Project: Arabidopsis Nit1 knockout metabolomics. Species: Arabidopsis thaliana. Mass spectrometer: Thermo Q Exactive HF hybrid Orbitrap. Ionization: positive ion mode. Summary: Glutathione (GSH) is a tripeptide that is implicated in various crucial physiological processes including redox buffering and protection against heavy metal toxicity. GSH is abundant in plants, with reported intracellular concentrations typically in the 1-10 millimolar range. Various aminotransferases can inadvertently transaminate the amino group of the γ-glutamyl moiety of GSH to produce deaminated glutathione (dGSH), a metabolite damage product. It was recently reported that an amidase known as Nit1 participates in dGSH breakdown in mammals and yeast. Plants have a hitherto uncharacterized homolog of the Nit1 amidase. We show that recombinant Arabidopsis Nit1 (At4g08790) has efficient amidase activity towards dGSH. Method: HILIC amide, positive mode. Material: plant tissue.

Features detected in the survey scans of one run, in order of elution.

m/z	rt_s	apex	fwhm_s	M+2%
453.1478	525	1.1e6	3	-
391.1593	525	9.1e5	2	-
164.0919	525	9.0e5	3	-
189.1733	525	7.3e5	2	-
315.1013	525	6.6e5	4	-
230.1139	525	5.5e5	2	-
238.0454	525	3.7e6	3	-
254.0194	525	1.5e6	3	-
431.1196	525	1.3e6	2	-
301.1698	525	1.0e6	3	-
453.1015	525	8.2e5	3	-
118.0653	526	1.8e6	20	-
118.0864	526	3.1e6	16	-
74.0966	526	2.9e6	9	-
221.1135	526	2.0e6	2	-
286.0537	526	1.8e6	4	-
333.1772	526	9.9e5	2	-
302.0277	526	8.6e5	4	-
169.0585	526	7.1e5	4	-
191.1215	526	5.9e5	5	-
365.1060	527	3.4e6	4	-
381.0799	527	2.0e6	4	6
331.1115	527	9.9e5	2	-
292.1693	527	6.3e5	2	-
347.0856	527	5.9e5	2	-
321.1296	527	4.2e6	2	-
293.0846	527	1.7e6	2	-
172.0719	527	8.7e5	2	-
246.0612	528	8.6e5	6	-
144.9824	528	7.9e5	17	-
214.0804	528	7.3e5	3	-
360.1505	528	2.3e6	3	-
102.1279	528	1.0e6	58	-
297.2281	529	5.1e6	3	30
261.2515	529	3.7e6	3	-
189.1732	529	8.8e5	3	-
60.0559	529	3.0e6	3	-
66.0684	529	1.5e6	2	-
153.1114	529	1.3e6	4	-
248.2083	529	9.7e5	4	-
115.0997	529	9.6e5	3	-
97.0762	530	2.3e6	4	-
131.5446	530	7.6e5	4	-
130.7164	530	9.5e5	4	-
129.3299	530	6.8e5	2	-
577.4693	530	5.6e5	3	-
131.5425	531	8.6e5	3	-
214.1018	531	7.6e5	8	-
130.3252	531	6.7e5	3	-
217.0890	531	5.8e5	5	-
77.0390	531	5.7e5	7	-
187.1444	532	2.7e6	3	-
131.1582	532	6.7e5	2	-
290.1351	533	6.1e5	3	-
102.0551	533	8.9e5	4	-
172.0719	534	1.4e6	3	-
90.0551	534	1.1e6	55	-
84.0446	534	2.1e6	8	-
365.1060	534	1.3e6	5	-
176.1033	534	6.1e5	13	-
367.1218	535	1.2e6	3	-
77.0390	535	6.5e5	16	-
214.0804	535	6.1e5	5	-
216.0951	535	5.9e5	19	-
348.0709	536	2.7e6	4	-
219.1707	536	2.0e6	3	-
102.0552	536	1.1e6	6	-
482.1083	536	1.1e6	2	-
301.1148	536	9.3e5	2	-
310.1135	536	6.9e5	3	-
233.1863	536	5.5e5	6	-
74.0966	537	2.8e6	5	-
157.1338	537	1.1e6	4	-
156.1498	537	9.9e5	4	-
289.2240	537	9.4e5	4	-
74.0602	537	6.3e5	21	-
193.1319	538	1.3e6	3	-
260.1974	538	5.4e5	3	-
170.0927	539	1.7e6	13	-
236.6478	539	7.7e5	2	-
337.1248	539	6.4e5	4	-
615.1758	539	3.8e6	3	11
346.0477	539	3.3e6	5	10
74.0966	539	2.4e6	2	-
118.0653	539	1.9e6	5	-
77.0211	539	1.7e6	3	-
258.1106	539	1.6e6	6	-
77.0225	539	9.8e5	3	-
179.0487	539	9.2e5	3	-
156.1134	539	6.8e5	16	-
637.1578	540	9.1e5	4	16
206.1523	541	3.1e6	5	-
188.1508	541	1.8e6	3	-
360.1506	541	1.2e6	3	-
231.0983	541	7.8e5	5	-
258.1454	541	6.4e5	6	-
365.1061	541	1.2e6	3	-
381.0799	541	7.9e5	3	-
310.1332	541	6.1e5	7	-
118.0653	542	1.7e6	4	-
325.0437	542	1.2e6	5	-
310.1135	542	6.5e5	4	-
309.1296	543	4.5e6	8	-
84.0445	543	2.1e6	5	-
266.0752	543	4.1e6	3	-
282.0491	543	1.7e6	3	7
170.1178	544	6.7e5	25	-
369.2502	544	5.1e6	3	-
188.1396	544	1.8e6	3	-
233.6551	544	1.3e6	4	-
296.1610	544	1.0e6	3	-
214.1004	545	6.0e5	16	-
118.0864	546	3.3e6	2	-
172.1208	546	2.9e6	3	-
343.2345	546	1.7e6	3	-
130.0864	546	1.6e6	2	-
88.0394	546	9.2e5	1	-
219.1455	546	2.3e6	2	-
118.0653	546	1.8e6	10	-
203.1140	546	9.9e5	3	-
173.1400	546	6.3e5	4	-
208.1004	546	5.9e5	2	-
261.0587	547	1.7e6	4	-
214.1021	547	6.5e5	12	-
130.0864	548	5.3e6	1	-
270.1010	548	4.9e6	2	4
274.0901	548	3.9e6	2	-
84.0445	548	2.1e6	4	-
170.0578	548	2.1e6	4	-
133.0609	548	1.9e6	5	-
365.1060	548	1.5e6	4	-
290.0640	548	1.2e6	2	-
91.0583	548	1.1e6	4	-
177.0872	548	9.3e5	3	-
381.0799	548	9.2e5	3	-
277.0325	548	8.3e5	4	-
136.0575	548	7.8e5	4	-
219.0480	548	7.5e5	4	-
176.1032	548	7.0e5	4	-
295.1140	548	6.4e5	3	-
263.0878	548	5.6e5	3	-
135.0483	548	5.2e6	4	-
156.0269	548	3.5e6	4	-
74.0238	548	3.3e6	3	-
84.0809	548	2.0e6	3	-
276.1194	548	1.9e6	2	-
304.1508	548	1.2e6	4	-
178.0088	548	7.7e5	4	-
119.0532	548	6.3e5	4	-
190.1576	549	3.8e6	3	-
316.0524	549	2.3e6	2	-
331.1118	550	1.4e6	2	-
244.1659	550	1.1e6	3	-
102.0551	550	1.6e6	10	-
123.5944	550	2.7e6	2	-
205.1552	550	7.9e5	3	-
189.1701	551	4.7e6	5	-
455.1167	551	3.9e6	3	8
118.0864	551	3.1e6	6	-
550.1985	551	3.0e6	3	5
219.1456	551	1.3e6	2	-
274.1878	551	1.1e6	3	-
434.1874	551	3.0e6	3	-
417.1609	551	8.8e5	3	-
255.1078	551	7.7e5	3	-
276.1193	552	1.2e6	2	-
462.2186	552	7.1e5	3	-
184.0284	552	6.3e5	4	-
256.0853	553	1.6e6	3	-
317.2186	553	7.0e5	2	-
331.1505	553	6.2e5	4	-
189.1349	553	3.5e6	3	-
174.0763	553	2.6e6	3	-
128.0707	553	6.5e5	8	-
77.0389	553	6.2e5	5	-
360.0706	554	1.0e6	4	44
275.2082	554	9.5e5	4	-
344.1950	554	2.8e6	3	-
214.1020	554	7.5e5	5	-
222.0295	555	1.3e6	7	-
185.0708	555	6.1e5	11	-
206.0556	555	2.9e6	8	-
275.1353	555	2.2e6	2	-
358.1855	555	2.1e6	4	-
125.0000	555	6.5e5	6	-
88.0759	556	5.0e6	10	-
431.2619	556	6.9e5	2	-
257.1976	556	6.8e5	3	-
339.1434	556	7.8e5	3	-
144.1021	556	5.6e5	2	-
389.1219	557	8.5e5	8	-
178.0590	557	8.1e5	5	-
157.0745	557	8.0e5	3	-
214.0777	557	9.3e5	67	-
110.0715	558	4.0e6	6	-
118.0864	558	3.4e6	6	-
189.1709	558	9.2e5	2	-
92.0371	558	5.5e5	6	-
103.0585	558	3.8e6	5	-
84.0445	558	1.9e6	8	-
327.1413	558	1.0e6	3	-
214.1009	558	6.6e5	3	-
214.0804	559	6.5e5	9	-
165.0738	559	1.5e6	5	-
74.0602	559	1.3e6	6	-
74.0238	559	7.6e5	5	-
118.0653	560	1.9e6	6	-
77.0390	560	6.2e5	6	-
118.0864	560	3.2e6	6	-
84.0446	560	1.7e6	8	-
74.0966	561	2.4e6	5	-
343.1240	561	4.2e6	2	-
476.1617	561	2.3e6	2	-
381.0800	561	2.1e6	3	-
548.1724	561	1.8e6	3	-
184.0644	561	1.2e6	4	-
184.0834	561	9.6e5	6	-
707.2227	561	9.6e5	2	-
388.1820	562	2.1e6	3	-
181.0710	562	9.6e5	2	-
147.0766	562	1.4e6	4	-
214.1020	562	7.5e5	6	-
216.0949	563	5.9e5	41	-
74.0965	563	2.1e6	1	-
88.0759	564	4.9e6	2	-
130.0977	564	9.9e5	3	-
187.1261	564	6.5e5	3	-
373.2450	564	5.5e5	2	-
146.1653	564	4.5e6	5	-
349.2312	564	4.4e6	2	25
176.1162	564	4.2e6	3	-
158.0925	564	9.2e5	3	-
338.1860	564	8.8e5	2	-
205.1299	565	9.4e5	3	-
197.1012	565	8.6e5	4	-
367.1400	568	4.6e6	7	-
527.1591	568	2.8e6	3	2
522.2038	568	2.4e6	2	-
147.1128	568	9.6e5	1	-
98.0602	568	6.5e5	29	-
779.9361	568	1.1e6	3	-
779.7693	568	9.9e5	3	-
780.2704	568	7.4e5	3	-
330.1794	569	1.0e6	2	-
129.1024	569	9.7e5	3	-
169.0948	569	7.2e5	2	-
84.0810	570	1.5e6	1	-
214.0804	570	7.2e5	4	-
118.0864	570	3.5e6	7	-
118.0653	570	1.8e6	3	-
109.0286	570	1.4e6	2	-
283.0195	570	8.2e5	3	-
184.0661	570	7.2e5	5	-
243.0270	570	6.3e5	3	-
130.0865	571	3.0e6	3	-
293.2340	571	8.2e5	4	-
88.0759	571	5.3e6	7	-
244.0932	571	4.0e6	2	-
102.0552	571	2.8e6	9	-
74.0966	571	2.5e6	4	-
84.0446	572	1.5e6	6	-
318.2028	572	6.3e5	2	-
115.0868	572	3.0e6	3	-
316.1637	572	6.7e5	2	-
70.0653	572	6.2e5	3	-
301.2239	573	2.5e6	4	-
203.1030	573	1.9e6	3	-
147.0766	574	1.7e6	22	-
264.1922	574	1.0e6	2	-
204.1346	575	1.3e6	2	-
214.1020	575	7.3e5	18	-
293.1823	576	1.3e6	5	-
84.0446	576	1.5e6	7	-
216.2074	576	8.3e5	8	-
276.1671	577	7.7e5	2	-
77.0390	577	6.7e5	20	-
260.0534	577	1.4e6	2	4
218.0722	577	9.0e5	3	-
298.0974	579	6.9e5	3	-
130.0501	579	3.7e6	26	-
365.1061	579	2.1e6	2	-
360.1506	579	1.6e6	2	-
304.1872	579	1.2e6	2	-
250.0939	579	8.7e5	3	-
99.7841	579	6.3e5	3	-
492.1930	580	5.9e5	2	-
262.1038	580	1.0e6	2	-
296.0301	580	7.6e5	4	-
211.0646	581	1.6e6	2	-
88.0759	582	5.2e6	4	-
302.1175	582	5.8e5	4	-
74.0966	582	2.3e6	8	-
184.9859	582	6.8e5	12	-
118.0864	583	3.2e6	6	-
116.0708	583	7.3e5	8	-
204.1345	583	6.9e5	3	-
276.1558	583	6.0e5	5	-
79.0214	583	5.8e5	34	-
118.0653	583	1.7e6	14	-
61.0400	583	1.1e6	2	-
251.1605	583	6.4e5	4	-
337.1723	584	8.8e5	7	27
72.0809	584	6.9e5	3	-
61.0400	585	9.9e5	9	-
424.1028	585	7.2e5	2	-
74.0966	586	2.4e6	20	-
379.0853	586	1.8e6	3	-
118.0653	586	1.8e6	2	-
164.0742	586	1.2e6	3	-
298.1879	586	5.2e6	2	-
88.0758	586	5.0e6	7	-
118.0864	586	3.1e6	4	-
374.1299	586	3.0e6	3	3
304.1509	586	1.7e6	6	-
277.1399	586	1.0e6	2	-
214.0804	587	7.6e5	14	-
524.0988	587	6.9e5	2	-
502.1168	587	3.2e6	2	-
214.1020	587	6.6e5	5	-
261.1563	587	6.0e5	2	-
77.0390	587	6.0e5	3	-
259.1479	587	5.7e5	19	-
131.1293	588	9.6e5	9	-
123.0404	588	3.8e6	2	-
91.5425	589	3.0e6	2	-
95.0439	589	2.3e6	1	-
291.2217	589	5.7e5	3	-
83.5360	589	3.7e6	2	-
129.1387	589	3.4e6	3	-
83.0376	589	2.9e6	7	-
269.0110	589	1.8e6	7	-
244.9983	589	1.6e6	8	-
231.2183	589	1.4e6	3	-
382.9287	589	1.4e6	5	-
160.1810	589	9.9e5	2	-
243.2183	589	7.4e5	3	-
585.8937	589	7.3e5	3	-
128.0245	589	6.2e5	8	-
420.0988	589	5.8e5	1	-
611.8904	589	5.7e5	4	-
357.9776	590	5.2e6	6	-
309.9749	590	5.1e6	7	-
338.9710	590	3.9e6	6	-
339.9669	590	3.6e6	6	-
286.9589	590	3.0e6	6	-
400.9394	590	2.4e6	6	-
94.5469	590	2.1e6	4	-
83.0389	590	2.0e6	6	-
311.9720	590	2.0e6	5	20
141.0510	590	1.8e6	2	-
100.0245	590	1.6e6	8	-
401.9405	590	1.5e6	6	-
402.9369	590	1.5e6	6	-
324.2133	590	1.5e6	3	-
288.9561	590	1.4e6	6	-
103.0505	590	1.3e6	6	-
202.1917	590	1.2e6	10	-
496.9094	590	1.2e6	5	-
112.1122	590	1.1e6	3	-
537.9358	590	1.1e6	3	-
451.9504	590	1.1e6	5	-
269.9491	590	1.1e6	6	-
328.9865	590	1.1e6	3	-
538.9375	590	1.1e6	3	-
411.9247	590	1.0e6	6	-
539.9344	590	1.0e6	3	35
514.9198	590	1.0e6	6	-
377.5347	590	1.0e6	2	-
583.8957	590	1.0e6	4	-
498.9078	590	1.0e6	5	-
470.9123	590	9.4e5	3	-
469.9153	590	9.4e5	2	-
582.8946	590	9.2e5	5	-
516.9185	590	8.3e5	4	-
610.8899	590	7.9e5	4	-
612.8885	590	7.8e5	5	67
403.9379	590	7.7e5	5	-
452.9515	590	7.4e5	3	-
304.9696	590	7.4e5	6	-
395.9606	590	7.2e5	3	-
341.1022	590	6.6e5	7	-
324.0334	590	6.5e5	3	-
698.8739	590	6.4e5	3	-
383.9297	590	6.3e5	4	-
640.8840	590	5.8e5	3	-
586.8917	590	5.5e5	3	-
341.9653	590	5.4e5	4	-
335.0742	590	4.9e6	2	-
379.9976	590	3.7e6	3	-
94.5456	590	3.2e6	5	-
171.0436	590	3.0e6	8	-
73.5318	590	2.6e6	7	-
155.0302	590	2.5e6	9	14
170.0463	590	2.4e6	8	-
268.9483	590	2.3e6	6	-
327.9855	590	2.1e6	7	-
310.9759	590	2.1e6	6	-
403.0493	590	1.9e6	2	-
124.0414	590	1.6e6	3	-
287.9598	590	1.3e6	5	-
